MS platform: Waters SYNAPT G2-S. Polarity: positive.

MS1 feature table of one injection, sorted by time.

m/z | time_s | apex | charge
271.151 | 577 | 9.0e2 | -
243.120 | 577 | 8.8e2 | -
350.253 | 577 | 8.3e2 | 1
213.146 | 577 | 7.4e2 | -
795.722 | 577 | 7.3e2 | -
175.133 | 577 | 6.0e2 | -
285.203 | 577 | 5.5e2 | -
793.564 | 577 | 5.3e2 | -
235.130 | 577 | 3.5e2 | -
829.680 | 577 | 3.4e2 | -
192.112 | 577 | 3.2e2 | -
150.091 | 577 | 2.8e2 | -
229.155 | 577 | 2.7e2 | -
221.164 | 577 | 2.6e2 | -
207.125 | 577 | 1.7e2 | -
215.126 | 580 | 2.8e3 | 1
481.316 | 580 | 4.6e2 | -
798.629 | 580 | 3.7e2 | -
329.231 | 580 | 3.6e2 | -
138.092 | 580 | 3.5e2 | -
149.023 | 580 | 2.4e2 | -
685.435 | 580 | 2.2e2 | -
179.064 | 585 | 1.2e3 | -
201.074 | 585 | 8.5e2 | -
383.275 | 585 | 7.5e2 | -
245.136 | 585 | 5.8e2 | -
353.266 | 585 | 4.3e2 | -
305.156 | 585 | 4.0e2 | -
361.245 | 585 | 3.6e2 | -
773.617 | 585 | 3.5e2 | -
152.082 | 585 | 2.9e2 | -
843.664 | 585 | 2.8e2 | -
302.080 | 585 | 2.8e2 | -
126.067 | 585 | 2.8e2 | -
187.126 | 589 | 9.4e2 | -
218.109 | 589 | 8.1e2 | -
200.237 | 589 | 2.7e2 | -
190.110 | 589 | 2.7e2 | -
166.123 | 589 | 2.6e2 | -
813.695 | 589 | 2.6e2 | -
232.169 | 589 | 2.1e2 | -
501.375 | 593 | 1.8e3 | -
293.173 | 593 | 6.6e2 | -
843.695 | 593 | 4.2e2 | 1
149.108 | 593 | 3.9e2 | -
164.107 | 593 | 3.4e2 | -
277.176 | 593 | 3.4e2 | -
768.706 | 593 | 2.8e2 | -
277.141 | 593 | 2.4e2 | -
299.185 | 593 | 2.2e2 | -
172.153 | 593 | 2.2e2 | -
152.107 | 593 | 1.9e2 | -
273.167 | 597 | 2.6e3 | -
158.097 | 597 | 9.8e2 | -
271.188 | 597 | 8.5e2 | -
146.981 | 597 | 6.5e2 | -
805.702 | 597 | 5.8e2 | -
317.120 | 597 | 5.4e2 | -
191.130 | 597 | 4.1e2 | -
843.708 | 597 | 3.8e2 | -
229.106 | 597 | 3.6e2 | -
279.156 | 597 | 3.5e2 | -
829.692 | 597 | 3.4e2 | -
188.119 | 597 | 3.3e2 | -
787.582 | 597 | 2.9e2 | -
236.168 | 601 | 1.3e3 | -
249.185 | 601 | 1.1e3 | -
795.729 | 601 | 7.8e2 | -
176.119 | 601 | 5.6e2 | -
317.137 | 601 | 5.2e2 | -
289.150 | 601 | 3.8e2 | -
191.106 | 601 | 2.9e2 | -
841.682 | 601 | 2.8e2 | -
321.240 | 601 | 2.4e2 | -
337.199 | 601 | 2.0e2 | -
257.136 | 605 | 1.2e3 | -
849.763 | 605 | 6.2e2 | -
815.643 | 605 | 4.7e2 | -
549.411 | 605 | 3.6e2 | -
493.310 | 605 | 1.6e2 | -
136.113 | 608 | 8.6e2 | -
155.155 | 608 | 4.1e2 | -
375.216 | 608 | 3.7e2 | -
124.076 | 608 | 2.6e2 | -
178.098 | 608 | 2.3e2 | -
242.926 | 608 | 1.8e2 | -
427.339 | 613 | 3.2e3 | -
471.364 | 613 | 3.1e3 | -
383.313 | 613 | 2.4e3 | -
515.388 | 613 | 1.1e3 | -
772.615 | 613 | 6.5e2 | -
495.338 | 613 | 6.4e2 | -
797.623 | 613 | 5.1e2 | -
284.295 | 613 | 5.0e2 | -
134.071 | 613 | 4.1e2 | -
178.122 | 613 | 4.0e2 | -
329.194 | 613 | 3.7e2 | -
120.081 | 613 | 3.6e2 | -
349.184 | 613 | 2.9e2 | -
578.514 | 613 | 2.2e2 | -
206.140 | 613 | 2.0e2 | -
192.175 | 613 | 1.8e2 | -
187.095 | 616 | 4.9e2 | -
796.729 | 616 | 2.6e2 | -
284.330 | 616 | 2.2e2 | -
361.149 | 616 | 2.0e2 | -
262.181 | 616 | 2.0e2 | -
325.163 | 616 | 1.9e2 | -
774.624 | 616 | 1.7e2 | -
166.110 | 621 | 3.2e2 | -
413.325 | 621 | 2.6e2 | -
829.681 | 621 | 2.5e2 | 1
291.157 | 621 | 2.1e2 | -
232.132 | 621 | 1.7e2 | -
218.106 | 624 | 5.4e2 | -
180.113 | 624 | 3.4e2 | -
805.712 | 624 | 2.4e2 | -
294.175 | 624 | 1.6e2 | -
130.065 | 629 | 5.3e2 | -
178.134 | 629 | 4.7e2 | -
325.199 | 629 | 3.4e2 | -
163.124 | 629 | 3.3e2 | -
183.097 | 629 | 3.1e2 | -
145.106 | 629 | 2.8e2 | -
359.204 | 629 | 2.3e2 | -
783.602 | 629 | 1.9e2 | -
164.082 | 629 | 1.9e2 | -
331.209 | 632 | 9.1e2 | -
201.112 | 632 | 3.6e2 | -
816.650 | 632 | 3.2e2 | -
167.080 | 632 | 2.7e2 | -
123.101 | 632 | 1.9e2 | -
413.266 | 636 | 2.7e3 | 1
171.120 | 636 | 3.4e2 | -
757.592 | 636 | 2.9e2 | -
130.159 | 636 | 2.7e2 | -
165.139 | 636 | 2.6e2 | -
685.203 | 636 | 2.4e2 | -
675.518 | 636 | 2.1e2 | -
208.110 | 636 | 1.7e2 | -
199.097 | 636 | 1.5e2 | -
177.139 | 636 | 1.4e2 | -
373.219 | 641 | 4.0e2 | -
797.625 | 641 | 3.8e2 | -
167.119 | 641 | 3.5e2 | -
759.610 | 641 | 2.6e2 | -
166.121 | 641 | 1.8e2 | -
140.083 | 641 | 1.5e2 | -
315.177 | 644 | 9.1e2 | -
305.156 | 644 | 4.2e2 | -
273.131 | 644 | 3.6e2 | -
148.112 | 644 | 2.5e2 | -
234.221 | 644 | 1.9e2 | -
619.416 | 644 | 1.7e2 | -
194.118 | 649 | 6.7e2 | -
285.132 | 649 | 5.0e2 | -
255.120 | 649 | 4.6e2 | -
701.636 | 649 | 3.1e2 | -
258.138 | 649 | 2.9e2 | -
351.257 | 649 | 2.9e2 | -
229.155 | 649 | 2.4e2 | -
178.159 | 649 | 2.4e2 | -
181.134 | 649 | 2.4e2 | -
341.194 | 649 | 2.2e2 | -
600.505 | 652 | 1.6e3 | -
301.162 | 652 | 9.3e2 | -
125.108 | 652 | 4.4e2 | -
216.126 | 652 | 4.4e2 | -
233.077 | 652 | 3.2e2 | -
166.135 | 652 | 3.1e2 | -
361.146 | 652 | 2.9e2 | -
726.624 | 652 | 2.7e2 | -
207.097 | 652 | 2.3e2 | -
204.124 | 652 | 2.1e2 | -
293.209 | 652 | 2.1e2 | -
731.575 | 657 | 6.9e2 | 1
801.675 | 657 | 4.5e2 | -
139.087 | 657 | 4.1e2 | -
133.077 | 657 | 3.7e2 | -
766.656 | 657 | 3.7e2 | -
130.160 | 657 | 3.2e2 | -
329.226 | 657 | 3.0e2 | -
188.118 | 657 | 3.0e2 | -
323.183 | 657 | 2.7e2 | -
157.084 | 657 | 2.6e2 | -
306.244 | 657 | 2.6e2 | -
327.177 | 657 | 2.2e2 | -
257.099 | 657 | 2.1e2 | -
839.748 | 657 | 1.5e2 | -
299.146 | 657 | 1.4e2 | -
794.720 | 660 | 1.7e3 | 1
335.125 | 660 | 7.3e2 | -
787.678 | 660 | 5.9e2 | 1
273.095 | 660 | 5.0e2 | -
782.730 | 660 | 3.2e2 | -
147.092 | 660 | 2.8e2 | -
149.023 | 660 | 2.6e2 | -
159.092 | 660 | 2.2e2 | -
263.198 | 660 | 2.1e2 | -
249.182 | 660 | 1.9e2 | -
289.162 | 660 | 1.8e2 | -
441.296 | 663 | 2.6e3 | 1
295.189 | 663 | 2.9e2 | -
787.664 | 663 | 2.9e2 | -
167.093 | 663 | 2.5e2 | -
172.113 | 663 | 2.5e2 | -
221.077 | 663 | 2.5e2 | -
173.108 | 663 | 2.1e2 | -
323.148 | 663 | 1.7e2 | -
245.100 | 668 | 8.0e2 | -
603.524 | 668 | 6.7e2 | -
343.131 | 668 | 4.2e2 | -
139.098 | 668 | 4.0e2 | -
259.114 | 668 | 4.0e2 | -
703.546 | 668 | 2.6e2 | -
163.124 | 668 | 2.6e2 | -
768.712 | 668 | 2.5e2 | -
200.184 | 668 | 2.4e2 | -
172.168 | 668 | 1.4e2 | -
201.113 | 672 | 4.0e2 | -
832.239 | 672 | 2.0e2 | -
218.130 | 672 | 1.9e2 | -
311.126 | 676 | 6.5e2 | -
152.119 | 676 | 4.9e2 | -
167.118 | 676 | 3.0e2 | -
232.168 | 676 | 2.2e2 | -
231.140 | 676 | 2.1e2 | -
285.204 | 680 | 4.6e2 | -
182.190 | 680 | 3.4e2 | -
259.150 | 680 | 2.8e2 | -
180.102 | 680 | 2.7e2 | -
192.113 | 680 | 2.2e2 | -
203.129 | 680 | 2.1e2 | -
232.130 | 680 | 1.7e2 | -
473.345 | 680 | 1.5e2 | -
122.097 | 684 | 2.5e3 | -
120.081 | 684 | 3.2e2 | -
200.237 | 684 | 2.8e2 | -
349.183 | 684 | 2.8e2 | -
327.251 | 684 | 2.3e2 | -
291.158 | 684 | 2.3e2 | -
252.122 | 684 | 2.0e2 | -
163.075 | 684 | 1.9e2 | -
218.139 | 684 | 1.3e2 | -
150.103 | 688 | 7.2e2 | -
413.322 | 688 | 2.6e2 | -
308.206 | 688 | 2.4e2 | -
139.124 | 688 | 2.1e2 | -
174.091 | 688 | 1.9e2 | -
127.087 | 688 | 1.9e2 | -
375.249 | 688 | 1.6e2 | -
254.141 | 688 | 1.1e2 | -
151.123 | 691 | 3.7e2 | -
289.152 | 691 | 3.5e2 | -
350.250 | 691 | 3.2e2 | -
833.240 | 691 | 2.3e2 | -
168.114 | 691 | 2.0e2 | -
798.633 | 691 | 2.0e2 | -
219.149 | 691 | 1.3e2 | -
661.464 | 696 | 2.0e3 | -
637.964 | 696 | 5.2e2 | -
166.121 | 696 | 2.9e2 | -
329.230 | 696 | 2.6e2 | -
233.080 | 696 | 2.5e2 | -
299.183 | 696 | 2.4e2 | -
160.098 | 696 | 2.1e2 | -
389.252 | 696 | 1.9e2 | -
279.157 | 696 | 1.9e2 | -
176.082 | 696 | 1.9e2 | -
272.189 | 696 | 1.8e2 | -
190.161 | 696 | 1.7e2 | -
354.285 | 699 | 9.3e2 | -
107.061 | 699 | 4.1e2 | -
165.103 | 699 | 4.0e2 | -
287.147 | 699 | 3.6e2 | -
329.158 | 699 | 2.3e2 | -
578.514 | 699 | 2.1e2 | -
161.109 | 699 | 1.6e2 | -
284.331 | 699 | 1.5e2 | -
186.105 | 699 | 1.1e2 | -
150.128 | 704 | 5.1e2 | -
843.681 | 704 | 2.2e2 | -
200.143 | 704 | 2.0e2 | -
208.131 | 704 | 1.8e2 | -
785.624 | 704 | 1.7e2 | -
319.223 | 704 | 1.6e2 | -
111.092 | 707 | 7.8e2 | -
849.763 | 707 | 4.9e2 | -
703.548 | 707 | 2.6e2 | -
280.193 | 707 | 2.5e2 | -
192.138 | 707 | 2.5e2 | -
359.202 | 707 | 2.4e2 | -
194.128 | 707 | 2.2e2 | -
183.113 | 707 | 2.1e2 | -
214.253 | 707 | 2.1e2 | -
248.164 | 707 | 2.1e2 | -
193.108 | 707 | 1.6e2 | -
174.082 | 712 | 6.2e2 | -
262.180 | 712 | 2.6e2 | -
136.077 | 712 | 2.4e2 | -
124.076 | 712 | 2.1e2 | -
239.087 | 712 | 2.0e2 | -
181.096 | 712 | 1.8e2 | -
220.143 | 715 | 2.9e2 | -
163.087 | 715 | 2.8e2 | -
798.620 | 715 | 2.3e2 | -
844.710 | 715 | 1.9e2 | -
222.149 | 715 | 1.9e2 | -
808.736 | 715 | 1.9e2 | -
180.081 | 715 | 1.8e2 | -
111.067 | 715 | 1.6e2 | -
355.069 | 719 | 5.4e2 | -
551.500 | 719 | 3.0e2 | -
172.153 | 719 | 2.6e2 | -
167.093 | 719 | 2.5e2 | -
173.108 | 719 | 2.2e2 | -
782.719 | 719 | 2.1e2 | -
361.147 | 719 | 1.9e2 | -
198.128 | 719 | 1.9e2 | -
166.109 | 719 | 1.8e2 | -
144.081 | 723 | 5.8e2 | -
259.117 | 723 | 4.8e2 | -
361.244 | 723 | 2.7e2 | -
787.590 | 723 | 2.3e2 | 1
794.677 | 723 | 1.6e2 | -
801.661 | 723 | 1.5e2 | -
745.594 | 727 | 2.5e3 | 1
766.652 | 727 | 8.8e2 | 1
166.098 | 727 | 8.8e2 | -
162.103 | 727 | 5.9e2 | -
164.119 | 727 | 5.2e2 | -
104.071 | 727 | 4.8e2 | -
326.378 | 727 | 2.7e2 | -
130.160 | 727 | 2.1e2 | -
221.114 | 727 | 1.6e2 | -
123.055 | 727 | 1.5e2 | -
740.638 | 731 | 8.8e2 | 1
130.066 | 731 | 4.6e2 | -
341.263 | 731 | 3.8e2 | -
190.134 | 731 | 3.2e2 | -
237.170 | 731 | 3.1e2 | -
761.569 | 731 | 3.0e2 | -
815.658 | 731 | 2.7e2 | -
351.255 | 731 | 2.6e2 | -
252.194 | 731 | 2.5e2 | -
689.530 | 731 | 2.1e2 | -
203.129 | 731 | 1.9e2 | -
172.099 | 731 | 1.4e2 | -
771.607 | 735 | 1.9e3 | 1
603.537 | 735 | 4.4e2 | -
135.092 | 735 | 3.6e2 | -
174.103 | 735 | 3.3e2 | -
792.670 | 735 | 3.2e2 | -
229.104 | 735 | 3.1e2 | -
136.062 | 735 | 2.7e2 | -
798.630 | 735 | 2.7e2 | -
132.082 | 735 | 2.5e2 | -
205.147 | 735 | 2.4e2 | -
259.155 | 735 | 2.0e2 | -
206.129 | 735 | 1.9e2 | -
285.169 | 735 | 1.7e2 | -
125.083 | 740 | 2.2e3 | -
218.109 | 740 | 5.5e2 | -
841.674 | 740 | 4.7e2 | 1
255.119 | 740 | 4.1e2 | -
251.126 | 740 | 3.4e2 | -
194.129 | 740 | 3.3e2 | -
178.159 | 740 | 3.3e2 | -
249.146 | 740 | 2.9e2 | -
191.118 | 740 | 2.8e2 | -
137.071 | 740 | 2.6e2 | -
696.010 | 740 | 2.5e2 | -
164.083 | 740 | 2.5e2 | -
177.102 | 740 | 2.4e2 | -
167.118 | 740 | 2.4e2 | -
214.111 | 740 | 2.1e2 | -
299.145 | 740 | 1.9e2 | -
357.147 | 743 | 1.1e3 | -
175.133 | 743 | 5.6e2 | -
610.176 | 743 | 4.1e2 | -
578.523 | 743 | 3.1e2 | -
731.577 | 743 | 2.2e2 | -
190.159 | 743 | 1.9e2 | -
207.112 | 743 | 1.9e2 | -
787.574 | 743 | 1.8e2 | -
813.702 | 743 | 1.8e2 | -
817.654 | 743 | 1.8e2 | -
299.114 | 743 | 1.6e2 | -
789.619 | 746 | 4.1e2 | -
179.118 | 746 | 3.4e2 | -
272.153 | 746 | 3.1e2 | -
250.179 | 746 | 2.9e2 | -
147.092 | 746 | 2.9e2 | -
152.108 | 746 | 2.7e2 | -
369.299 | 746 | 2.5e2 | -
163.098 | 751 | 7.0e2 | -
110.072 | 751 | 6.4e2 | -
149.082 | 751 | 5.2e2 | -
126.077 | 751 | 4.1e2 | -
313.162 | 751 | 3.7e2 | -
